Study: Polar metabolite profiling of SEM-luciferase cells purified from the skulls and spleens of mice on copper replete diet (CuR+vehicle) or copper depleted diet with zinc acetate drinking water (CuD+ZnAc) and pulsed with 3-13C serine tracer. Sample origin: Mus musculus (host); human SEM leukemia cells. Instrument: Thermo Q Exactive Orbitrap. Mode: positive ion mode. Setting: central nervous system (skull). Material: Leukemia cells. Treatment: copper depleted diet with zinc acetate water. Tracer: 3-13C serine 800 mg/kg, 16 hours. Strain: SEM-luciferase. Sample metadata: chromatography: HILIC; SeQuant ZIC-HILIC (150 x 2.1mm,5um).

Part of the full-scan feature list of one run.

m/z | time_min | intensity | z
171.102 | 3.91 | 1.2e5 | -
120.076 | 3.93 | 3.4e5 | -
347.092 | 3.93 | 1.5e5 | -
230.243 | 3.93 | 1.2e5 | -
175.115 | 3.93 | 1.1e5 | -
658.475 | 3.95 | 1.3e5 | -
262.157 | 3.97 | 8.4e5 | 1
74.060 | 3.97 | 3.7e5 | -
340.332 | 3.97 | 2.3e5 | -
444.354 | 3.97 | 1.6e5 | -
413.758 | 3.97 | 1.6e5 | -
244.148 | 3.97 | 1.5e5 | -
200.183 | 3.97 | 1.3e5 | -
842.924 | 3.97 | 1.3e5 | -
116.106 | 3.97 | 1.2e5 | -
297.123 | 3.99 | 1.5e5 | -
238.085 | 3.99 | 1.3e5 | -
150.127 | 3.99 | 1.3e5 | -
378.150 | 3.99 | 1.3e5 | -
380.318 | 3.99 | 1.2e5 | -
795.577 | 3.99 | 1.2e5 | -
730.504 | 3.99 | 1.1e5 | -
334.296 | 3.99 | 1.1e5 | -
125.070 | 4.01 | 1.0e6 | -
354.988 | 4.01 | 3.5e5 | 3
179.063 | 4.01 | 1.8e5 | -
133.079 | 4.01 | 1.3e5 | -
137.045 | 4.04 | 8.4e5 | -
156.138 | 4.04 | 1.2e5 | -
702.504 | 4.04 | 1.1e5 | -
798.601 | 4.04 | 1.1e5 | -
164.073 | 4.06 | 1.3e5 | -
201.086 | 4.08 | 2.5e5 | -
384.291 | 4.08 | 1.5e5 | -
217.067 | 4.08 | 1.5e5 | -
414.207 | 4.08 | 1.5e5 | -
564.325 | 4.08 | 1.3e5 | -
112.094 | 4.08 | 1.1e5 | -
126.066 | 4.10 | 1.2e5 | -
290.259 | 4.10 | 1.1e5 | -
255.037 | 4.12 | 1.3e6 | -
136.086 | 4.12 | 1.7e5 | -
115.086 | 4.12 | 1.6e5 | -
108.044 | 4.12 | 1.2e5 | -
174.127 | 4.12 | 1.1e5 | -
204.109 | 4.14 | 3.5e5 | -
310.298 | 4.14 | 2.9e5 | -
350.141 | 4.14 | 1.5e5 | -
231.093 | 4.14 | 1.1e5 | -
163.074 | 4.14 | 1.1e5 | -
98.071 | 4.16 | 5.7e5 | -
147.080 | 4.16 | 1.3e5 | -
132.096 | 4.18 | 1.9e5 | -
205.118 | 4.20 | 2.3e5 | -
489.332 | 4.20 | 1.8e5 | -
142.062 | 4.20 | 1.7e5 | -
174.112 | 4.20 | 1.3e5 | -
148.096 | 4.22 | 3.0e5 | -
256.257 | 4.22 | 2.8e5 | -
459.948 | 4.22 | 2.6e5 | -
284.285 | 4.22 | 2.2e5 | -
103.500 | 4.22 | 2.0e5 | -
271.219 | 4.22 | 1.2e5 | -
527.401 | 4.22 | 1.1e5 | -
362.141 | 4.22 | 1.1e5 | -
90.108 | 4.24 | 2.9e5 | -
506.224 | 4.24 | 1.9e5 | -
256.041 | 4.24 | 1.7e5 | -
368.405 | 4.24 | 1.3e5 | -
437.349 | 4.24 | 1.3e5 | -
123.040 | 4.24 | 1.3e5 | -
707.507 | 4.24 | 1.2e5 | -
210.183 | 4.24 | 1.1e5 | -
89.997 | 4.25 | 9.4e5 | -
144.101 | 4.25 | 9.0e5 | -
89.995 | 4.25 | 7.4e5 | -
396.957 | 4.25 | 2.6e5 | -
282.269 | 4.25 | 2.2e5 | -
204.042 | 4.25 | 1.7e5 | -
173.091 | 4.27 | 6.6e5 | 1
204.198 | 4.27 | 1.7e5 | -
204.105 | 4.27 | 1.6e5 | -
414.205 | 4.27 | 1.3e5 | -
377.306 | 4.27 | 1.2e5 | -
142.122 | 4.27 | 1.2e5 | -
132.096 | 4.29 | 3.5e5 | -
94.045 | 4.29 | 2.3e5 | -
483.378 | 4.29 | 1.3e5 | -
132.106 | 4.31 | 4.2e5 | -
171.076 | 4.31 | 3.5e5 | -
205.118 | 4.31 | 2.6e5 | -
162.112 | 4.31 | 1.9e5 | -
395.973 | 4.31 | 1.9e5 | -
445.309 | 4.31 | 1.5e5 | -
222.094 | 4.31 | 1.4e5 | -
184.132 | 4.31 | 1.3e5 | -
414.037 | 4.31 | 1.2e5 | -
200.127 | 4.31 | 1.1e5 | -
326.994 | 4.31 | 1.1e5 | -
85.028 | 4.33 | 5.1e5 | -
173.128 | 4.33 | 2.7e5 | -
417.974 | 4.33 | 2.6e5 | -
502.213 | 4.33 | 1.3e5 | -
271.087 | 4.33 | 1.2e5 | -
600.433 | 4.33 | 1.2e5 | -
132.060 | 4.33 | 1.2e5 | -
131.162 | 4.35 | 1.1e6 | -
202.070 | 4.35 | 9.7e5 | -
413.946 | 4.35 | 3.9e5 | -
814.941 | 4.35 | 2.1e5 | -
142.049 | 4.35 | 1.5e5 | -
358.351 | 4.35 | 1.4e5 | -
339.011 | 4.35 | 1.1e5 | -
204.113 | 4.37 | 6.2e5 | -
217.115 | 4.37 | 1.4e5 | -
145.985 | 4.37 | 1.2e5 | -
205.118 | 4.39 | 2.6e5 | -
413.756 | 4.39 | 1.7e5 | -
91.054 | 4.39 | 1.1e5 | -
145.049 | 4.41 | 2.2e5 | -
194.117 | 4.41 | 1.5e5 | -
132.065 | 4.41 | 1.1e5 | -
114.054 | 4.43 | 1.8e5 | -
136.075 | 4.43 | 1.5e5 | -
90.218 | 4.43 | 1.1e5 | -
146.980 | 4.45 | 1.3e6 | -
413.954 | 4.45 | 9.1e5 | -
345.070 | 4.45 | 7.6e5 | -
132.097 | 4.45 | 2.6e5 | -
182.080 | 4.45 | 2.0e5 | -
158.190 | 4.45 | 2.0e5 | -
165.017 | 4.45 | 1.9e5 | -
173.131 | 4.45 | 1.8e5 | -
102.091 | 4.45 | 1.8e5 | -
400.951 | 4.45 | 1.5e5 | -
398.955 | 4.46 | 8.8e5 | -
204.111 | 4.46 | 7.2e5 | -
141.065 | 4.46 | 4.9e5 | -
366.986 | 4.46 | 2.4e5 | -
380.945 | 4.46 | 2.3e5 | -
192.049 | 4.46 | 1.9e5 | -
156.065 | 4.46 | 1.9e5 | -
203.102 | 4.46 | 1.9e5 | -
334.099 | 4.46 | 1.6e5 | -
378.150 | 4.46 | 1.4e5 | -
271.030 | 4.48 | 5.9e5 | -
112.086 | 4.48 | 5.3e5 | -
791.936 | 4.48 | 3.1e5 | -
167.081 | 4.48 | 2.4e5 | -
213.121 | 4.48 | 2.4e5 | -
97.076 | 4.48 | 2.3e5 | -
127.086 | 4.48 | 2.2e5 | -
186.112 | 4.48 | 2.0e5 | -
165.113 | 4.48 | 1.5e5 | -
154.097 | 4.48 | 1.4e5 | -
90.055 | 4.48 | 1.3e5 | -
356.262 | 4.48 | 1.3e5 | -
528.040 | 4.50 | 9.9e5 | 1
192.086 | 4.50 | 9.5e5 | -
228.095 | 4.50 | 8.1e5 | -
209.090 | 4.50 | 5.6e5 | -
73.076 | 4.50 | 5.4e5 | -
696.987 | 4.50 | 4.8e5 | -
118.052 | 4.50 | 3.6e5 | -
364.971 | 4.50 | 3.5e5 | -
144.065 | 4.50 | 2.8e5 | -
280.153 | 4.50 | 2.2e5 | -
201.051 | 4.50 | 2.2e5 | -
91.106 | 4.50 | 2.0e5 | -
159.157 | 4.50 | 1.9e5 | -
330.046 | 4.50 | 1.9e5 | -
106.086 | 4.50 | 1.8e5 | -
192.065 | 4.50 | 1.6e5 | -
158.164 | 4.50 | 1.1e5 | -
115.050 | 4.50 | 1.1e5 | -
326.994 | 4.50 | 1.1e5 | -
162.075 | 4.52 | 8.0e5 | -
420.933 | 4.52 | 7.0e5 | 1
161.037 | 4.52 | 3.6e5 | -
250.068 | 4.52 | 3.4e5 | -
283.028 | 4.52 | 2.7e5 | -
841.920 | 4.52 | 2.5e5 | -
350.994 | 4.52 | 2.5e5 | -
535.057 | 4.52 | 2.0e5 | -
461.181 | 4.52 | 2.0e5 | -
158.080 | 4.52 | 1.7e5 | -
178.158 | 4.52 | 1.6e5 | -
221.089 | 4.52 | 1.6e5 | -
436.906 | 4.52 | 1.4e5 | -
214.069 | 4.52 | 1.3e5 | -
90.658 | 4.52 | 1.1e5 | -
118.120 | 4.54 | 9.4e5 | -
248.143 | 4.54 | 6.7e5 | -
217.094 | 4.54 | 2.8e5 | -
192.137 | 4.54 | 2.3e5 | -
219.054 | 4.54 | 2.1e5 | -
266.080 | 4.54 | 2.1e5 | -
187.180 | 4.54 | 1.9e5 | -
431.358 | 4.54 | 1.7e5 | -
210.111 | 4.54 | 1.6e5 | -
